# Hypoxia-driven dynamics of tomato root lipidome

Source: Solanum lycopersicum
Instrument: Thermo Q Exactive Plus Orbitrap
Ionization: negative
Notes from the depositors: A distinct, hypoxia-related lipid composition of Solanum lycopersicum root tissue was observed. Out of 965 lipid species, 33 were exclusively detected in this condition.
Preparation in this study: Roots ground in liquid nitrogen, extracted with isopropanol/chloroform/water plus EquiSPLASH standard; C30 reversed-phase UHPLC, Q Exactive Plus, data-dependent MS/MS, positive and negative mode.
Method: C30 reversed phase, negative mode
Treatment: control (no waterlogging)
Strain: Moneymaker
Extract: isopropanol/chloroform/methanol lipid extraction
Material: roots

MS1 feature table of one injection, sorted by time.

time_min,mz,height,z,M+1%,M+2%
16.36,695.5037,5.4e4,-,-,-
16.39,112.9976,6.8e4,-,-,-
16.39,825.5736,5.2e4,-,-,-
16.43,863.5655,1.2e5,1,65,18
16.45,113.0241,1.2e5,-,-,-
16.48,977.6417,1.3e5,1,59,-
16.48,623.5042,6.8e4,1,44,-
16.51,112.9804,1.8e5,-,-,-
16.51,598.1912,1.1e5,1,33,-
16.51,333.8251,5.5e4,-,-,-
16.53,248.9603,2.3e5,-,-,-
16.53,340.8596,1.1e5,-,-,-
16.53,705.5125,1.1e5,1,34,-
16.53,839.5894,9.0e4,1,73,-
16.53,158.9674,8.1e4,-,-,-
16.53,661.5053,7.1e4,-,-,-
16.53,116.9311,5.3e4,-,-,-
16.53,115.9229,5.1e4,-,-,-
16.53,163.0026,4.9e4,-,-,-
16.56,341.8573,4.4e5,-,-,-
16.56,117.9177,3.8e5,-,-,-
16.56,332.8266,2.2e5,-,-,-
16.56,148.9177,1.7e5,-,-,-
16.56,261.9141,1.6e5,-,-,-
16.56,343.8522,1.6e5,-,-,-
16.56,183.8970,9.9e4,-,-,-
16.56,115.9235,9.8e4,-,-,-
16.56,331.8287,9.5e4,-,-,-
16.56,260.9162,8.8e4,-,-,-
16.56,251.8852,7.1e4,-,-,-
16.56,116.9237,6.2e4,-,-,-
16.59,146.9223,3.1e5,-,-,-
16.59,135.8936,9.5e4,-,-,-
16.59,779.6046,8.4e4,1,58,-
16.59,194.0351,8.1e4,-,-,-
16.59,159.0392,7.9e4,-,-,-
16.59,334.8234,7.5e4,-,-,-
16.59,314.8606,6.1e4,-,-,-
16.59,280.8983,6.0e4,-,-,-
16.59,329.9017,5.6e4,-,-,-
16.59,490.7859,5.4e4,-,-,-
16.59,409.8448,5.3e4,-,-,-
16.59,107.9249,4.9e4,-,-,-
16.62,201.8584,1.5e5,-,-,-
16.62,256.9062,1.2e5,-,-,-
16.62,679.4972,4.9e4,-,-,-
16.64,259.9007,2.5e5,-,-,-
16.64,158.9679,1.0e5,-,-,-
16.64,322.7977,7.1e4,-,-,-
16.64,198.8637,6.6e4,-,-,-
16.67,142.9278,3.8e5,-,-,-
16.67,844.6074,3.2e5,1,60,17
16.67,112.9802,2.2e5,-,-,-
16.67,115.9150,1.0e5,-,-,-
16.67,260.8991,7.8e4,-,-,-
16.67,410.8426,6.1e4,-,-,-
16.67,274.8958,5.5e4,-,-,-
16.67,173.8682,5.2e4,-,-,-
16.67,747.4834,4.9e4,-,-,-
16.70,814.6057,1.3e5,1,48,-
16.70,840.6120,1.0e5,1,40,-
16.70,158.9807,8.8e4,-,-,-
16.70,159.9817,5.4e4,-,-,-
16.72,749.5338,4.2e5,1,43,13
16.72,226.9781,3.9e5,-,-,-
16.72,213.9102,1.6e5,-,-,-
16.72,699.4973,8.9e4,1,54,-
16.72,112.9976,8.8e4,-,-,-
16.72,334.8547,8.4e4,-,-,-
16.72,116.9314,6.0e4,-,-,-
16.78,146.9222,2.8e5,-,-,-
16.83,738.5075,2.5e5,1,52,12
16.86,106.2991,5.9e4,-,-,-
16.88,891.4683,6.9e4,1,68,-
16.88,918.6594,5.3e4,1,75,-
16.91,930.6597,4.1e5,1,56,18
16.91,521.3402,1.1e5,1,34,28
16.91,712.4921,1.1e5,1,51,-
16.96,644.1807,1.3e5,1,34,-
16.99,597.1887,2.8e5,-,-,-
16.99,629.1266,6.4e4,1,54,-
16.99,806.5919,4.9e4,-,-,-
17.02,437.2057,1.5e5,1,28,-
17.02,158.9675,9.3e4,-,-,-
17.02,116.9227,5.2e4,-,-,-
17.07,117.9177,4.3e5,-,-,-
17.07,117.9237,1.4e5,-,-,-
17.07,115.9237,9.4e4,-,-,-
17.07,334.8236,6.1e4,-,-,-
17.07,884.6384,5.2e4,-,-,-
17.10,189.9203,4.2e5,-,-,-
17.10,844.6074,3.8e5,1,59,12
17.10,551.1987,2.0e5,-,-,-
17.10,112.9450,1.9e5,-,-,-
17.10,583.1360,1.2e5,1,40,-
17.10,112.9977,8.5e4,-,-,-
17.10,738.5502,7.2e4,-,-,-
17.10,670.5636,5.7e4,1,61,-
17.13,114.9327,4.5e5,-,-,-
17.13,112.9803,1.9e5,-,-,-
17.13,115.9149,9.4e4,-,-,-
17.13,158.8921,8.9e4,-,-,-
17.13,144.9164,6.2e4,-,-,-
17.15,117.9177,4.4e5,-,-,-
17.15,826.5605,1.6e5,1,52,30
17.18,116.9230,6.4e4,-,-,-
17.18,290.8657,5.7e4,-,-,-
17.21,856.6074,2.7e5,1,51,-
17.21,756.5551,1.8e5,1,47,20
17.21,840.5750,8.9e4,1,61,-
17.23,918.6598,4.9e4,-,-,-
17.26,801.5737,2.5e5,1,55,-
17.26,116.9231,7.0e4,-,-,-
17.29,794.5709,1.7e5,1,47,-
17.31,158.9808,8.5e4,-,-,-
17.31,200.8840,5.4e4,-,-,-
17.34,114.9327,4.5e5,-,-,-
17.34,100.9245,3.8e5,-,-,-
17.34,160.9173,2.5e5,-,-,-
17.34,127.0388,1.5e5,-,-,-
17.37,112.9455,1.9e5,-,-,-
17.37,146.9265,1.4e5,-,-,-
17.39,216.8533,3.2e5,-,-,-
17.39,115.8785,1.2e5,-,-,-
17.39,115.9151,1.1e5,-,-,-
17.39,198.8637,7.3e4,-,-,-
17.42,274.8959,6.9e4,-,-,-
17.42,116.9312,6.7e4,-,-,-
17.45,858.6196,5.0e4,1,52,-
17.45,144.9280,4.9e4,-,-,-
17.47,827.5901,2.6e5,1,41,-
17.47,844.6073,1.3e5,-,-,-
17.47,115.9405,7.0e4,-,-,-
17.50,113.0240,1.6e5,-,-,-
17.50,112.9976,1.0e5,-,-,-
17.50,763.5498,8.7e4,1,60,-
17.50,144.9163,6.4e4,-,-,-
17.53,854.6288,1.6e5,1,48,-
17.53,115.9602,1.1e5,-,-,-
17.53,115.9231,9.9e4,-,-,-
17.53,257.9085,9.6e4,-,-,-
17.55,203.8831,7.2e4,-,-,-
17.58,199.8504,1.7e5,-,-,-
17.58,118.9314,9.1e4,-,-,-
17.58,338.8576,8.3e4,-,-,-
17.58,260.8992,7.8e4,-,-,-
17.58,119.9230,7.3e4,-,-,-
17.58,116.8860,6.2e4,-,-,-
17.61,160.9344,1.4e5,-,-,-
17.61,115.9236,1.1e5,-,-,-
17.61,116.9313,7.6e4,-,-,-
17.61,214.9088,6.3e4,-,-,-
17.61,159.9381,5.0e4,-,-,-
17.63,113.0229,2.9e5,-,-,-
17.63,210.9159,1.1e5,-,-,-
17.63,335.8561,8.1e4,-,-,-
17.63,116.9676,6.5e4,-,-,-
17.63,794.5706,5.7e4,1,59,-
17.63,144.9780,5.6e4,-,-,-
17.63,324.7947,5.3e4,-,-,-
17.66,145.9301,3.1e5,-,-,-
17.66,213.9102,2.1e5,-,-,-
17.66,332.8266,1.7e5,-,-,-
17.66,303.8985,1.5e5,-,-,-
17.66,128.9273,1.4e5,-,-,-
17.66,944.6747,1.2e5,1,64,-
17.66,798.5655,1.1e5,1,42,-
17.66,410.8426,6.9e4,-,-,-
17.69,158.8921,9.9e4,-,-,-
17.69,726.5079,5.2e4,-,-,-
17.71,134.9264,6.9e4,-,-,-
17.71,806.5920,6.0e4,1,59,-
17.74,112.9805,2.0e5,-,-,-
17.74,145.9256,1.2e5,-,-,-
17.77,101.9400,9.7e4,-,-,-
17.77,112.9908,8.2e4,-,-,-
17.77,965.6427,5.6e4,-,-,-
17.80,204.8820,6.8e4,-,-,-
17.80,812.5810,5.0e4,-,-,-
17.82,117.9177,4.5e5,-,-,-
17.82,744.5552,1.7e5,1,41,-
17.82,206.8827,8.9e4,-,-,-
17.82,116.9313,7.1e4,-,-,-
17.82,144.8655,6.1e4,-,-,-
17.82,116.8864,6.0e4,-,-,-
17.82,190.9204,6.0e4,-,-,-
17.82,144.9281,5.9e4,-,-,-
17.85,100.9245,3.8e5,-,-,-
17.85,322.7977,7.8e4,-,-,-
17.85,158.9108,6.0e4,-,-,-
17.85,146.9301,5.1e4,-,-,-
17.88,827.5898,2.3e5,1,60,15
17.88,102.0182,5.1e4,-,-,-
17.90,112.9804,1.8e5,-,-,-
17.90,251.8853,7.8e4,-,-,-
17.93,206.9721,1.6e5,-,-,-
17.96,158.8921,9.5e4,-,-,-
17.96,552.2020,7.5e4,-,-,-
17.98,858.6227,6.5e4,1,52,-
17.98,101.9286,5.1e4,-,-,-
18.01,117.9177,4.6e5,-,-,-
18.01,991.6582,1.2e5,1,69,24
18.01,217.8534,8.8e4,-,-,-
18.01,115.9245,8.3e4,-,-,-
18.01,144.8657,6.4e4,-,-,-
18.01,886.6623,5.2e4,-,-,-
18.04,756.5549,2.1e5,1,50,-
18.04,722.5551,1.3e5,1,44,-
18.04,654.5679,1.2e5,1,47,-
18.04,815.5905,8.5e4,1,71,-
18.06,127.0387,1.4e5,-,-,-
18.06,101.9227,1.3e5,-,-,-
18.06,112.9976,8.8e4,-,-,-
18.06,116.9318,7.6e4,-,-,-
18.06,307.9045,5.2e4,-,-,-
18.09,117.9177,4.4e5,-,-,-
18.12,256.9063,1.4e5,-,-,-
18.14,259.9006,2.6e5,-,-,-
18.14,157.9000,1.1e5,-,-,-
18.14,158.9674,1.1e5,-,-,-
18.14,828.5766,1.0e5,-,-,-
18.14,150.8884,5.6e4,-,-,-
18.17,340.2363,4.5e5,1,11,-
18.17,136.8904,4.5e5,-,-,-
18.17,341.8573,3.6e5,-,-,-
18.17,130.9277,2.9e5,-,-,-
18.17,248.9603,2.2e5,-,-,-
18.17,928.6344,1.9e5,1,46,-
18.17,261.9141,1.9e5,-,-,-
18.17,681.5125,1.9e5,1,43,-
18.17,201.8584,1.6e5,-,-,-
18.17,343.8522,1.5e5,-,-,-
18.17,637.5051,1.3e5,1,44,-
18.17,340.8595,1.2e5,-,-,-
18.17,198.8637,1.0e5,-,-,-
18.17,260.9162,1.0e5,-,-,-
18.17,331.8288,9.0e4,-,-,-
18.17,170.8323,7.3e4,-,-,-
18.17,680.5154,7.1e4,-,-,-
18.17,691.4250,7.0e4,1,65,-
18.17,280.8983,6.5e4,-,-,-
18.17,409.8450,5.9e4,-,-,-
18.17,294.9503,5.6e4,-,-,-
18.17,490.7862,5.4e4,-,-,-
18.17,139.9069,4.9e4,-,-,-
18.20,937.5337,3.5e5,1,83,49
18.20,974.6240,3.1e5,1,59,28
18.20,135.8936,1.7e5,-,-,-
18.20,384.2628,1.1e5,-,-,-
18.20,158.9680,1.0e5,-,-,-
18.20,132.8990,6.9e4,-,-,-
18.20,736.4221,6.3e4,1,51,-
18.20,137.8907,5.8e4,-,-,-
18.20,850.6188,4.9e4,-,-,-
18.22,749.4998,5.9e4,-,-,-
18.22,206.8502,5.2e4,-,-,-
18.25,146.9222,2.8e5,-,-,-
18.25,814.6399,9.2e4,1,57,-
18.28,922.6398,6.3e4,-,-,-
18.33,103.6324,1.1e5,-,-,-
18.36,176.9124,1.6e5,-,-,-
18.36,684.5787,7.3e4,-,-,-
18.36,798.5558,5.9e4,1,54,-
18.38,112.9801,2.0e5,-,-,-
18.38,752.5661,6.8e4,-,-,-
18.38,193.0376,6.5e4,-,-,-
18.41,117.9177,3.9e5,-,-,-
18.41,112.9976,9.1e4,-,-,-
18.41,111.0074,7.2e4,-,-,-
18.41,870.6226,5.8e4,1,72,-
18.41,144.9161,5.3e4,-,-,-
18.44,127.0387,1.3e5,-,-,-
18.44,115.9597,1.1e5,-,-,-
18.44,115.9236,1.0e5,-,-,-
18.44,159.0389,9.7e4,-,-,-
18.44,158.8920,7.8e4,-,-,-
18.44,257.9084,7.4e4,-,-,-
18.44,116.9681,6.6e4,-,-,-
18.47,958.6905,1.1e5,1,65,-
18.47,206.8827,7.8e4,-,-,-
18.47,332.8553,6.4e4,-,-,-
18.49,199.8504,1.8e5,-,-,-
18.49,160.9344,1.1e5,-,-,-
18.49,322.7977,9.2e4,-,-,-
18.49,116.9234,6.9e4,-,-,-
18.52,303.8985,1.4e5,1,18,-
18.52,115.8790,9.8e4,-,-,-
18.52,158.9679,8.0e4,-,-,-
18.52,461.4004,6.1e4,-,-,-
18.52,144.8658,6.0e4,-,-,-
18.55,828.5764,4.5e5,1,48,15
18.55,842.5913,3.0e5,1,45,18
18.55,112.9453,1.9e5,-,-,-
18.55,116.8863,5.8e4,-,-,-
18.55,203.8831,5.7e4,-,-,-
18.57,744.5555,2.9e5,1,36,12
18.57,193.9307,5.2e4,-,-,-
18.60,782.5704,8.6e4,1,57,-
18.65,112.9976,7.9e4,-,-,-
18.68,342.8550,4.0e5,-,-,-
18.68,332.8266,1.8e5,-,-,-
18.71,146.9222,3.0e5,-,-,-
18.71,248.9603,1.5e5,-,-,-
18.71,331.8287,8.6e4,-,-,-
18.71,676.5563,6.0e4,-,-,-
18.71,709.5613,5.1e4,-,-,-
18.73,147.9201,2.3e5,-,-,-
18.73,274.8958,6.4e4,-,-,-
18.73,334.8236,6.3e4,-,-,-
18.76,844.6520,3.3e5,1,46,-
18.76,846.6232,1.2e5,1,50,-
18.79,117.0179,3.5e5,-,-,-
18.79,112.9802,1.9e5,-,-,-
18.79,116.9312,5.8e4,-,-,-
18.81,609.5577,2.9e5,1,37,-
18.81,677.5447,1.3e5,1,43,-
18.81,210.9159,1.2e5,-,-,-
18.81,927.7192,7.7e4,1,45,-
18.81,996.7063,5.7e4,1,66,-
18.84,723.5351,1.6e5,1,53,-
18.84,118.9351,1.4e5,-,-,-
18.84,127.0388,1.3e5,-,-,-
18.84,144.9782,5.4e4,-,-,-
18.87,100.9245,3.7e5,-,-,-
18.87,118.9255,3.1e5,-,-,-
18.87,160.9900,9.7e4,-,-,-
18.87,116.9237,7.8e4,-,-,-
18.89,874.6627,4.1e5,1,52,22
18.89,115.9234,1.1e5,-,-,-
18.89,765.5291,1.0e5,-,-,-
18.89,112.9976,8.8e4,-,-,-
18.92,213.9102,2.2e5,1,13,-
18.92,102.9305,1.6e5,-,-,-
18.92,256.9063,1.1e5,-,-,-
18.92,115.8782,1.0e5,-,-,-
18.92,100.9447,7.3e4,-,-,-
18.92,144.9586,7.3e4,-,-,-
18.92,170.8323,6.0e4,-,-,-
18.95,158.9676,9.6e4,-,-,-
18.95,158.9082,7.5e4,-,-,-
18.95,329.9017,6.4e4,-,-,-
18.95,319.8728,5.0e4,-,-,-
18.97,782.5706,3.3e5,1,44,13
18.97,259.9006,2.5e5,-,-,-
18.97,201.8584,1.3e5,-,-,-
18.97,135.8936,1.0e5,-,-,-
18.97,212.8490,9.2e4,-,-,-
18.97,260.8991,8.5e4,-,-,-
18.97,251.8852,7.8e4,-,-,-
18.97,198.8637,7.7e4,-,-,-
18.97,695.5280,6.8e4,-,-,-
18.97,209.8493,5.2e4,-,-,-
19.00,136.8904,2.9e5,-,-,-
19.00,127.0387,1.5e5,-,-,-
19.00,158.9812,9.7e4,-,-,-
19.00,763.5158,6.4e4,-,-,-
19.00,242.9056,5.0e4,-,-,-
19.00,280.8983,4.9e4,-,-,-
19.03,115.9236,8.4e4,-,-,-
19.06,728.5235,9.6e4,1,45,-
19.06,210.8482,5.6e4,-,-,-
19.08,946.6910,3.9e5,1,61,26
19.08,407.1687,1.2e5,1,18,-
19.11,796.5864,2.2e5,1,50,15
19.11,956.6140,1.3e5,1,70,-
19.11,796.6316,6.7e4,-,-,-
19.14,910.6236,8.1e4,1,64,-
19.14,159.0409,6.6e4,-,-,-
19.16,112.9803,2.0e5,-,-,-
19.16,113.0240,1.6e5,-,-,-
19.16,115.9151,1.0e5,-,-,-
19.16,115.8795,8.5e4,-,-,-
19.16,158.9105,7.4e4,-,-,-
19.16,116.8869,5.2e4,-,-,-
19.22,112.9458,1.8e5,-,-,-
19.22,598.1912,1.4e5,1,29,-
19.24,239.0595,8.7e4,-,-,-
19.27,736.5711,1.5e5,1,48,-
19.27,919.5002,7.9e4,1,62,-
19.27,645.1808,5.8e4,-,-,-
19.27,313.0785,5.4e4,-,-,-
19.30,113.0229,3.0e5,-,-,-
19.30,668.5837,1.9e5,1,43,-
19.30,782.5611,1.4e5,1,59,-
19.32,115.9595,1.0e5,-,-,-
19.32,144.9786,4.9e4,-,-,-
19.35,158.9812,8.7e4,-,-,-
19.35,116.9314,6.8e4,-,-,-
19.38,158.8921,9.9e4,-,-,-
19.38,112.9977,8.9e4,-,-,-
19.38,144.9161,5.8e4,-,-,-
19.40,117.9177,4.5e5,-,-,-
19.40,115.9152,8.9e4,-,-,-
19.43,868.6075,1.3e5,1,58,-
19.43,201.8584,1.1e5,-,-,-
19.46,854.5916,4.3e5,1,51,-
19.46,874.6629,2.7e5,1,62,19
19.46,115.9154,1.0e5,-,-,-
19.46,872.6375,9.8e4,1,42,-
19.46,822.6017,9.6e4,1,48,-
